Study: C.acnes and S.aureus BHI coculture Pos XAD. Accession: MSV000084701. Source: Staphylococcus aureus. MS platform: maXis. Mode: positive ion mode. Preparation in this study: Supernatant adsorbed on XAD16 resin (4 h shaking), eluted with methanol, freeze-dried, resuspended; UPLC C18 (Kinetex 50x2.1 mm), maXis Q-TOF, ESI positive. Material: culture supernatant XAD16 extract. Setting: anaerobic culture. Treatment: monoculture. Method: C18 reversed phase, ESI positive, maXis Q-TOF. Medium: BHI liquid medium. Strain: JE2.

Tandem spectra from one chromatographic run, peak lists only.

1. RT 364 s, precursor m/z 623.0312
big peaks (over 30%): [623.033; 540.006; 477.989]
mid-size peaks (5 to 30%): [558.015; 455.987; 393.970; 475.995; 415.974; 413.973; 541.008; 331.953; 351.964; 373.965; 289.947; 478.992; 457.984]
small peaks (up to 5%): [290.927; 291.939; 353.955; 329.957; 229.155; 333.951; 287.947; 395.962; 559.017]

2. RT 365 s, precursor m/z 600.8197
big peaks (over 30%): [383.228; 229.155]
mid-size peaks (5 to 30%): [411.219; 211.144; 217.133; 247.119; 275.114; 384.230; 286.175; 245.128; 155.083; 312.154; 183.149; 326.204; 230.158; 136.077; 294.143; 399.201; 185.162; 263.137; 372.163; 261.124; 233.133; 266.149; 412.228; 530.294; 116.073; 120.082]

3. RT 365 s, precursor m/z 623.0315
big peaks (over 30%): [623.031; 540.005; 477.989]
mid-size peaks (5 to 30%): [558.015; 475.992; 393.969; 455.986; 413.975; 541.010; 415.973; 331.953; 351.961; 289.946]
small peaks (up to 5%): [333.949; 457.982; 478.984; 373.961; 353.953; 329.958; 395.966; 559.017; 371.966; 290.925; 125.992; 354.936]

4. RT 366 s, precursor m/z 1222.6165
big peaks (over 30%): [1222.610]
mid-size peaks (5 to 30%): [383.226; 440.251; 670.345; 627.348; 384.238; 245.112; 229.155; 628.345; 769.350; 344.180; 204.086]
small peaks (up to 5%): [360.192; 926.485; 376.174; 399.203; 574.283; 437.241; 244.136; 213.131; 342.177; 827.434; 187.105; 509.297; 636.275; 186.073; 437.199; 796.360]

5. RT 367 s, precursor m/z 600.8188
big peaks (over 30%): [229.154; 360.190; 383.229; 245.138; 211.144; 275.114; 247.117; 217.132; 326.206; 183.149; 263.137; 411.222]
mid-size peaks (5 to 30%): [155.086; 215.138; 312.152; 286.180; 372.163; 244.131; 361.193; 120.083; 133.088; 340.146; 136.077; 266.149; 147.078; 245.184; 399.206; 397.220]

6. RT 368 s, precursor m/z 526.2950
big peaks (over 30%): [245.114; 342.183]
mid-size peaks (5 to 30%): [197.162; 455.269; 217.131; 225.160; 120.083; 456.272; 246.122; 343.186; 427.263; 322.211; 167.121; 247.117; 130.066; 227.106; 230.111; 229.147; 486.272]
small peaks (up to 5%): [197.137; 148.064; 169.167; 159.091; 523.245; 472.289; 201.129; 211.144; 169.130]

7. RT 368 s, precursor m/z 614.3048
big peaks (over 30%): [261.134; 183.150; 211.144; 289.128]
mid-size peaks (5 to 30%): [262.138; 229.153; 243.134; 194.058; 326.205; 197.130; 116.074; 212.150; 120.083; 386.186; 225.125; 184.155]
small peaks (up to 5%): [215.134; 102.057; 171.073; 227.102; 259.094; 354.167; 155.086; 244.134; 332.159; 205.077; 245.112; 229.123]

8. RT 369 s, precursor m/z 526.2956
big peaks (over 30%): [245.114]
mid-size peaks (5 to 30%): [342.180; 197.167; 455.264; 225.161; 246.119; 523.256; 195.111; 410.170; 524.261; 227.104; 486.270; 120.082; 472.293; 314.187; 428.275; 427.273; 284.154]
small peaks (up to 5%): [209.093; 343.180; 456.260; 183.115; 217.134; 213.091; 247.114; 358.216; 229.154; 198.175]

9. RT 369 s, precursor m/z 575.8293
big peaks (over 30%): [215.140; 344.182; 197.167; 326.208; 227.103; 229.154; 455.269; 342.183; 284.122; 222.126; 229.121; 186.124]
mid-size peaks (5 to 30%): [120.080; 427.268; 199.107; 98.099; 230.114; 343.184; 472.292; 326.176; 225.163; 247.124; 268.205; 566.343; 555.330; 375.242; 250.116; 223.114]

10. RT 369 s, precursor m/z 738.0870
big peaks (over 30%): [344.181; 229.154; 226.156; 254.148; 227.104; 583.325; 245.113; 584.325]
mid-size peaks (5 to 30%): [440.250; 230.113; 244.131; 212.102; 455.264; 534.219; 120.083; 342.185; 226.120; 427.268; 345.180; 197.126; 638.355; 537.299; 555.334; 169.133; 247.131; 229.117; 486.276; 217.136]

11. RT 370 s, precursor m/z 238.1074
big peaks (over 30%): [120.083]
mid-size peaks (5 to 30%): [103.057; 121.085]

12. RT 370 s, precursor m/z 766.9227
big peaks (over 30%): [344.181; 508.277; 409.208; 583.325; 227.103; 509.280]
mid-size peaks (5 to 30%): [381.212; 607.343; 480.281; 345.183; 455.262; 584.331; 608.348; 410.207; 296.195; 310.135; 169.134; 229.153; 682.386; 229.114; 481.286; 245.122; 472.294; 244.128; 555.324; 268.203; 199.107; 510.293]
